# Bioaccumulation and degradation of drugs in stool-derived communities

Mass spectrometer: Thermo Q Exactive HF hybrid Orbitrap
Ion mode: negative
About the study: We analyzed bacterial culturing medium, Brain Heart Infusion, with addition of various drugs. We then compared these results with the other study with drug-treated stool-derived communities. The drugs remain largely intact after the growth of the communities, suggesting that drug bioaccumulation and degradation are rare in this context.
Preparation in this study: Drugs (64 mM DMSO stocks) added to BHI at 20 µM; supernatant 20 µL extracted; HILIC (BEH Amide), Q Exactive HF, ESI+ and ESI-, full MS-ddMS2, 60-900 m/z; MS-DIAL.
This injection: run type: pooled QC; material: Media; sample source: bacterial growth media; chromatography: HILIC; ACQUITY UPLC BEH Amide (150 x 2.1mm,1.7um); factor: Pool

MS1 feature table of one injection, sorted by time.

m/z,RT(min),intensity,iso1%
307.152,0.65,2.5e5,-
345.203,0.65,1.8e5,-
288.109,0.65,1.7e5,-
371.144,0.65,1.4e5,-
140.071,0.65,1.3e5,-
139.051,0.65,7.6e5,-
286.091,0.65,1.8e5,-
178.965,0.66,2.9e5,-
191.855,0.66,2.1e5,-
231.124,0.66,2.1e5,-
257.076,0.66,1.6e5,-
445.194,0.66,1.4e5,-
144.045,0.67,6.5e5,-
334.162,0.67,4.2e5,-
308.099,0.67,2.6e5,-
235.093,0.67,2.4e5,-
349.137,0.67,2.2e5,-
139.039,0.67,1.7e5,-
394.173,0.67,1.4e5,-
187.861,0.68,1.2e6,-
320.146,0.68,1.1e6,12
131.034,0.68,1.1e6,-
189.858,0.68,8.5e5,-
366.152,0.68,2.9e5,-
255.822,0.68,1.9e5,-
257.819,0.68,1.9e5,-
404.105,0.68,1.7e5,-
334.126,0.68,1.7e5,-
172.007,0.68,1.6e5,-
352.009,0.68,1.6e5,-
102.985,0.68,4.4e5,-
121.076,0.68,2.5e5,-
264.018,0.68,2.2e5,-
103.919,0.68,2.1e5,-
141.867,0.68,1.5e5,-
145.050,0.69,1.3e6,-
195.935,0.69,4.0e5,-
263.850,0.69,2.7e5,-
191.056,0.69,1.6e5,-
114.055,0.70,9.3e5,-
306.131,0.70,3.9e5,-
141.055,0.70,2.3e5,-
163.928,0.70,1.6e5,-
168.886,0.70,6.7e5,-
195.953,0.70,4.6e5,-
207.918,0.70,4.5e5,-
240.902,0.70,2.3e5,-
322.104,0.70,1.6e5,-
364.173,0.70,1.5e5,-
149.912,0.70,1.4e5,-
337.957,0.70,1.3e5,-
431.215,0.70,1.2e5,-
195.906,0.71,1.5e6,-
239.904,0.71,9.2e5,-
290.869,0.71,5.5e5,-
157.050,0.71,5.1e5,-
212.884,0.71,4.9e5,-
224.909,0.71,4.5e5,-
337.993,0.71,4.2e5,-
320.110,0.71,3.8e5,-
213.916,0.71,2.6e5,-
292.896,0.71,2.4e5,-
126.055,0.71,2.2e5,-
170.884,0.71,2.2e5,-
184.007,0.71,2.0e5,-
162.939,0.71,2.0e5,-
231.943,0.71,1.5e5,-
208.856,0.71,1.5e5,-
167.931,0.71,1.4e5,-
193.910,0.71,1.3e5,-
368.146,0.71,1.3e5,-
60.475,0.71,1.3e5,-
202.929,0.71,1.3e5,-
230.103,0.72,1.4e6,11
124.040,0.72,1.2e6,7
248.922,0.72,1.0e6,-
82.953,0.72,9.4e5,-
149.027,0.72,8.1e5,-
122.893,0.72,2.4e5,-
103.919,0.72,2.4e5,-
186.897,0.72,2.1e5,-
272.076,0.72,2.1e5,-
253.046,0.72,1.5e5,-
352.118,0.72,1.4e5,-
197.093,0.72,1.3e5,-
169.061,0.72,1.3e5,-
239.067,0.72,1.1e6,-
265.104,0.72,8.7e5,-
221.078,0.72,3.4e5,-
245.895,0.72,3.2e5,-
272.093,0.72,2.9e5,-
171.946,0.72,2.6e5,-
349.115,0.72,2.1e5,-
227.140,0.72,1.8e5,-
222.830,0.72,1.7e5,-
85.029,0.72,1.4e5,-
60.474,0.72,1.4e5,-
190.050,0.73,5.5e5,-
264.088,0.73,4.8e5,19
189.040,0.73,2.6e5,-
278.068,0.73,2.5e5,-
388.137,0.73,2.4e5,-
243.060,0.73,2.0e5,-
290.009,0.73,1.9e5,-
63.992,0.73,1.9e5,-
351.918,0.73,1.8e5,-
174.002,0.73,1.6e5,-
204.932,0.73,1.4e5,-
293.097,0.73,1.4e5,-
315.099,0.73,1.4e5,-
385.993,0.73,1.3e5,-
315.028,0.73,1.3e5,-
187.042,0.74,9.4e5,-
188.949,0.74,9.2e5,-
128.017,0.74,5.8e5,-
168.041,0.74,4.3e5,-
232.028,0.74,4.0e5,-
157.011,0.74,3.6e5,-
269.078,0.74,2.9e5,-
186.045,0.74,2.9e5,-
144.959,0.74,2.3e5,-
255.062,0.74,1.9e5,-
256.065,0.74,1.7e5,-
102.055,0.74,1.7e5,-
590.248,0.74,1.3e5,-
100.076,0.74,1.3e5,-
232.975,0.74,1.2e5,-
217.052,0.75,1.4e6,6
375.189,0.75,6.5e5,-
216.056,0.75,4.0e5,-
153.019,0.75,3.8e5,-
209.066,0.75,3.8e5,-
179.001,0.75,2.0e5,-
405.199,0.75,1.8e5,-
319.002,0.75,1.3e5,-
184.061,0.75,1.3e6,9
218.013,0.75,8.6e5,-
175.061,0.75,5.8e5,-
184.097,0.75,4.0e5,-
411.131,0.75,3.1e5,-
277.184,0.75,2.7e5,-
320.074,0.75,2.7e5,-
112.040,0.75,2.5e5,-
170.045,0.75,2.1e5,-
305.216,0.75,1.6e5,-
343.126,0.75,1.5e5,-
306.094,0.75,1.4e5,-
360.141,0.75,1.3e5,-
94.994,0.76,9.8e5,-
292.115,0.76,2.5e5,-
190.017,0.76,2.4e5,-
280.130,0.76,2.1e5,-
394.141,0.76,1.9e5,-
254.013,0.76,1.7e5,-
242.093,0.76,1.4e5,-
368.219,0.76,1.3e5,-
119.034,0.77,1.5e6,-
71.013,0.77,5.2e5,-
246.067,0.77,5.1e5,-
175.097,0.77,3.3e5,-
155.011,0.77,2.9e5,-
249.098,0.77,1.9e5,-
233.028,0.77,1.5e5,-
250.072,0.77,8.4e5,-
125.035,0.77,5.2e5,-
527.251,0.77,5.2e5,38
243.099,0.77,3.7e5,-
303.125,0.77,3.1e5,-
332.125,0.77,2.7e5,-
147.026,0.77,2.5e5,-
291.200,0.77,2.3e5,-
342.171,0.77,1.4e5,-
286.120,0.78,2.4e5,-
152.035,0.78,2.1e5,-
154.050,0.78,1.9e5,-
91.054,0.78,1.8e5,-
386.198,0.78,1.8e5,-
145.031,0.78,1.7e5,-
317.078,0.78,1.4e5,-
289.141,0.78,1.3e5,-
260.093,0.78,1.3e5,-
163.039,0.79,1.3e6,12
87.044,0.79,9.8e5,-
245.093,0.79,5.5e5,-
183.071,0.79,4.9e5,-
411.103,0.79,4.0e5,-
230.960,0.79,2.2e5,-
470.209,0.79,1.6e5,-
183.038,0.79,1.3e6,-
250.108,0.79,8.9e5,15
253.002,0.79,8.5e5,10
216.930,0.79,3.7e5,-
290.034,0.79,3.6e5,-
208.061,0.79,3.3e5,-
345.135,0.79,1.8e5,-
267.099,0.80,1.5e6,18
174.077,0.80,1.3e6,-
180.066,0.80,9.4e5,-
94.994,0.80,8.5e5,-
358.167,0.80,3.2e5,-
